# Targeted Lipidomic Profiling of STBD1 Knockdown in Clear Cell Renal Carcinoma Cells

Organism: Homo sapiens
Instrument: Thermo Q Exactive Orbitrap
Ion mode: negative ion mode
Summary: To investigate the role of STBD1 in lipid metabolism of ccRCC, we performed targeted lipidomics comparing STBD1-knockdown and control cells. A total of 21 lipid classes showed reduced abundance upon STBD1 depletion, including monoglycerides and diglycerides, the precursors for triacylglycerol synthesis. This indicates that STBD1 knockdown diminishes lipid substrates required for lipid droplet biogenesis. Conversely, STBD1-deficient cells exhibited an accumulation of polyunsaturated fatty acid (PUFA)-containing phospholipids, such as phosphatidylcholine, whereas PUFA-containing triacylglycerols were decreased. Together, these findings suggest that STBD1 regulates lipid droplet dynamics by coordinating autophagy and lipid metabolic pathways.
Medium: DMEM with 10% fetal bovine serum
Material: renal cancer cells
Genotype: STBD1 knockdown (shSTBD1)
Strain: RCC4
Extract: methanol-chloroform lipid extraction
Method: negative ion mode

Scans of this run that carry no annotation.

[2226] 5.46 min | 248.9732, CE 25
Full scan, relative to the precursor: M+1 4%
- ++++ (above 50% of base peak): 248.973
- + (below 4%): 112.984

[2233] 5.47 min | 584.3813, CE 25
- ++++ (above 50% of base peak): 88.124 206.031 209.941 282.009

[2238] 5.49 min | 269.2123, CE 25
- ++++ (above 50% of base peak): 269.212
- ++ (4-15%): 225.222

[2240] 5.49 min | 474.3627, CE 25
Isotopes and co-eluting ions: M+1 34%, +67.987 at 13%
- ++++ (above 50% of base peak): 474.363
- +++ (15-50%): 97.475
- ++ (4-15%): 96.796 97.482 121.967 274.348

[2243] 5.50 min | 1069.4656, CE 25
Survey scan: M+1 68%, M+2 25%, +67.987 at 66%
- ++++ (above 50% of base peak): 327.232 865.504
- +++ (15-50%): 147.038 335.934 436.510 522.509

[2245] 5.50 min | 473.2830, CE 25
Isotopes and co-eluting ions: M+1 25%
- ++++ (above 50% of base peak): 473.283
- ++ (4-15%): 384.739 448.008 461.906

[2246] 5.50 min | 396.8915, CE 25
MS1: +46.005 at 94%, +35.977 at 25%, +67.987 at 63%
- ++++ (above 50% of base peak): 146.922 192.928
- +++ (15-50%): 90.931 314.238

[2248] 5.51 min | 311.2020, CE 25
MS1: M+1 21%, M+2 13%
- ++++ (above 50% of base peak): 174.955 311.199
- +++ (15-50%): 149.096
- ++ (4-15%): 138.077 140.044 146.960 151.112 176.216 183.169 212.758 242.942

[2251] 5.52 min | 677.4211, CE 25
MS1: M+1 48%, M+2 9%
- ++++ (above 50% of base peak): 255.114
- +++ (15-50%): 114.037 174.055 229.135 599.443
- ++ (4-15%): 77.996 155.082 211.124 273.124 562.362

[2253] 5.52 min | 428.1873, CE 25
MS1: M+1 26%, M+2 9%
- ++++ (above 50% of base peak): 99.924 115.919 383.190
- +++ (15-50%): 77.978 84.026 90.021 144.922 291.882 328.166

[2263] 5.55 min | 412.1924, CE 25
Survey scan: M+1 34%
- ++++ (above 50% of base peak): 386.212
- +++ (15-50%): 115.919 116.927 368.202 412.194
- ++ (4-15%): 99.924 263.890

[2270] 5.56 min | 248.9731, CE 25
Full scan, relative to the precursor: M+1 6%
- ++++ (above 50% of base peak): 248.973
- + (below 4%): 112.984

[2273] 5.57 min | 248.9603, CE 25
- ++++ (above 50% of base peak): 112.984

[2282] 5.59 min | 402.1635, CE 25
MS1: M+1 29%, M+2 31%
- ++++ (above 50% of base peak): 402.163
- +++ (15-50%): 366.186
- ++ (4-15%): 99.924 118.899
- + (below 4%): 115.919 116.927 129.974 135.901

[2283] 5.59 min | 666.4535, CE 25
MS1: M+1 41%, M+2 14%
- ++++ (above 50% of base peak): 383.190
- ++ (4-15%): 116.927
- + (below 4%): 99.924

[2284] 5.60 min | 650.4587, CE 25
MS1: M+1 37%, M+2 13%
- ++++ (above 50% of base peak): 366.187 650.459
- +++ (15-50%): 174.955
- ++ (4-15%): 85.876 99.924 242.943 283.263 283.999 531.587 590.421
- + (below 4%): 465.403

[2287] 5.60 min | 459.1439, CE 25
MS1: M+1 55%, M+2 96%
- ++++ (above 50% of base peak): 427.154
- +++ (15-50%): 254.924
- ++ (4-15%): 160.892 174.956 344.896 425.971

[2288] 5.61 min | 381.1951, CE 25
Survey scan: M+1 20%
- ++++ (above 50% of base peak): 381.196
- +++ (15-50%): 114.933
- ++ (4-15%): 104.996 244.897

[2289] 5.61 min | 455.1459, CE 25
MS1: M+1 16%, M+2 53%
- ++++ (above 50% of base peak): 423.156
- ++ (4-15%): 136.925 156.894 323.052

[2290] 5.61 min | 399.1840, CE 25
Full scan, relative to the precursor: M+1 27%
- ++++ (above 50% of base peak): 399.185
- +++ (15-50%): 148.917 194.923 367.194
- ++ (4-15%): 115.919

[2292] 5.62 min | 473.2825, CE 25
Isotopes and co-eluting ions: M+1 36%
- ++++ (above 50% of base peak): 473.282
- ++ (4-15%): 97.478
- + (below 4%): 94.697 114.675 471.118

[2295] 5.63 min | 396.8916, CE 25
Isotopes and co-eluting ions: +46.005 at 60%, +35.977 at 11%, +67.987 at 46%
- ++++ (above 50% of base peak): 146.922 192.928
- +++ (15-50%): 90.932
- ++ (4-15%): 102.932 109.062 148.938 240.745 324.381

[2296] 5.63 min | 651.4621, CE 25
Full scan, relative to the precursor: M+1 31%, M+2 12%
- ++++ (above 50% of base peak): 651.462
- +++ (15-50%): 366.187 367.190
- ++ (4-15%): 132.026

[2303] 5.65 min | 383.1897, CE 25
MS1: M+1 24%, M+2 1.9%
- ++++ (above 50% of base peak): 383.189
- +++ (15-50%): 116.927
- ++ (4-15%): 99.924 115.919
- + (below 4%): 84.937 100.932 117.935 339.199 353.178 371.190

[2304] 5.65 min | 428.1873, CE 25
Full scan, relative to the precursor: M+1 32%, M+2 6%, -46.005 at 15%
- ++++ (above 50% of base peak): 99.924 115.919 383.189
- +++ (15-50%): 100.932 144.922 291.884

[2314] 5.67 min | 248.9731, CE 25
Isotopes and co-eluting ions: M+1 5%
- ++++ (above 50% of base peak): 248.973
- + (below 4%): 112.984

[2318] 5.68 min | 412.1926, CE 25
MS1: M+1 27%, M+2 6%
- ++++ (above 50% of base peak): 386.214
- +++ (15-50%): 99.924 115.919 116.927 358.034 412.195
- ++ (4-15%): 75.955 168.035 254.104

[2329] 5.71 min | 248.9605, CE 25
- ++++ (above 50% of base peak): 112.984

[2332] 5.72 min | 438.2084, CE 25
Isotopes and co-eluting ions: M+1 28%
- ++++ (above 50% of base peak): 412.229
- +++ (15-50%): 116.928 142.168 153.022 165.030 379.936

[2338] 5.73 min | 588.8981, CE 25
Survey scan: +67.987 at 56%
- ++++ (above 50% of base peak): 112.984
- +++ (15-50%): 116.010 130.090 186.881 230.079 248.959 264.110 279.180 393.313

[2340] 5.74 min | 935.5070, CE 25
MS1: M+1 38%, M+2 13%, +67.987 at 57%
- ++++ (above 50% of base peak): 327.234 329.249 867.518
- +++ (15-50%): 119.071 210.098 512.817 635.765

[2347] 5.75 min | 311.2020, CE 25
- ++++ (above 50% of base peak): 174.955 311.198
- ++ (4-15%): 146.960 149.097 242.945 281.350 302.190

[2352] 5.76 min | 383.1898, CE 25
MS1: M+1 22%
- ++++ (above 50% of base peak): 383.191
- +++ (15-50%): 116.927 308.117 319.236

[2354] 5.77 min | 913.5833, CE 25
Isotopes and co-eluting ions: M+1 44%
- ++++ (above 50% of base peak): 913.584
- +++ (15-50%): 753.025
- ++ (4-15%): 152.181 166.117 220.746 276.929

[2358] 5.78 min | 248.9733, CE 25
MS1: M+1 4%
- ++++ (above 50% of base peak): 248.973
- + (below 4%): 112.984

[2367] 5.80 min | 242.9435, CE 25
- ++++ (above 50% of base peak): 174.955
- +++ (15-50%): 146.960
- ++ (4-15%): 208.901 225.149
- + (below 4%): 211.020

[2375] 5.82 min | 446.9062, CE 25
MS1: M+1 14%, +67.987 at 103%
- ++++ (above 50% of base peak): 174.955
- +++ (15-50%): 97.479 242.943

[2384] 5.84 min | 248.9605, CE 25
- ++++ (above 50% of base peak): 112.984

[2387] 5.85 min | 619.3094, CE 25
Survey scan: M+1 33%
- ++++ (above 50% of base peak): 112.997 158.975 196.832 230.267

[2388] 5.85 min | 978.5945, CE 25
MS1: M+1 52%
- ++++ (above 50% of base peak): 179.171 199.972 211.927 298.299 376.120 413.910 925.100

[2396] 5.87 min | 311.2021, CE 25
- ++++ (above 50% of base peak): 174.955 311.198
- +++ (15-50%): 149.096
- ++ (4-15%): 85.879 146.960

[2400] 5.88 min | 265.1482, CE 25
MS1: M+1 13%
- ++++ (above 50% of base peak): 265.148
- ++ (4-15%): 96.958 119.280 132.216

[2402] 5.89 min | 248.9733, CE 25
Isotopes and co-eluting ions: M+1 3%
- ++++ (above 50% of base peak): 248.973
- + (below 4%): 112.984

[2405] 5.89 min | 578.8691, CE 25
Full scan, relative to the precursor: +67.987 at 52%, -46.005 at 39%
- ++++ (above 50% of base peak): 102.955 238.931 281.760 321.292 425.909
- +++ (15-50%): 154.121 168.203 183.037

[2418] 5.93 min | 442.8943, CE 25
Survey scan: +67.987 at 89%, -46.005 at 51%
- ++++ (above 50% of base peak): 102.955
- +++ (15-50%): 85.707 97.475 97.480 106.726 112.546 128.089 171.756

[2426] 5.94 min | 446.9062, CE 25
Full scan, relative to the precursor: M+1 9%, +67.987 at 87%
- ++++ (above 50% of base peak): 174.955
- +++ (15-50%): 97.479 242.943
- ++ (4-15%): 225.384

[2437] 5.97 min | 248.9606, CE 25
- ++++ (above 50% of base peak): 112.984

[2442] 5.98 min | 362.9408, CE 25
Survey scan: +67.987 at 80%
- ++++ (above 50% of base peak): 158.977
- +++ (15-50%): 105.979 156.492 160.250 190.281 194.563 295.459

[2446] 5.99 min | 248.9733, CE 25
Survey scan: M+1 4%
- ++++ (above 50% of base peak): 248.973
- + (below 4%): 112.984

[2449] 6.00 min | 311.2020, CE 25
- ++++ (above 50% of base peak): 174.955 311.197
- +++ (15-50%): 149.097
- ++ (4-15%): 90.050 119.953 121.115 144.102 146.961

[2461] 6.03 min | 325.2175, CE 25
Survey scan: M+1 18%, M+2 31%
- ++++ (above 50% of base peak): 325.217
- ++ (4-15%): 114.073 182.216 184.991 194.238 279.855

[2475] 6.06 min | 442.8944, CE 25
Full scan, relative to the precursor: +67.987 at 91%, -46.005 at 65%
- ++++ (above 50% of base peak): 102.955
- +++ (15-50%): 92.915 154.142 167.069 180.015 180.944 206.003 238.930

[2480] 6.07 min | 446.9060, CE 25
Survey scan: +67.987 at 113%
- ++++ (above 50% of base peak): 174.956
- +++ (15-50%): 97.475 97.481 242.944
- ++ (4-15%): 130.430 152.607 188.185

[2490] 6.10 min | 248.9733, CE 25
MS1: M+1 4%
- ++++ (above 50% of base peak): 248.973
- + (below 4%): 112.984

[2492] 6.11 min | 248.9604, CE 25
- ++++ (above 50% of base peak): 112.984

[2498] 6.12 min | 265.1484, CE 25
- ++++ (above 50% of base peak): 265.148
- +++ (15-50%): 219.845
- ++ (4-15%): 121.982 130.911 157.142

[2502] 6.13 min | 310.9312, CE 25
- ++++ (above 50% of base peak): 174.955
- ++ (4-15%): 146.960 149.096

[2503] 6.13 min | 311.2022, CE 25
- ++++ (above 50% of base peak): 174.955 311.198
- ++ (4-15%): 136.127 146.960 149.096 181.031

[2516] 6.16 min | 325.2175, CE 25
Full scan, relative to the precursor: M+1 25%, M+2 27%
- ++++ (above 50% of base peak): 325.217
- +++ (15-50%): 163.113 279.856
- ++ (4-15%): 150.994

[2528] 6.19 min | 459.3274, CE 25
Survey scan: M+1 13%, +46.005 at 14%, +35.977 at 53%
- ++++ (above 50% of base peak): 459.327
- +++ (15-50%): 97.478
- ++ (4-15%): 91.707 108.777 111.445 112.479 135.664 178.590 182.963 254.923
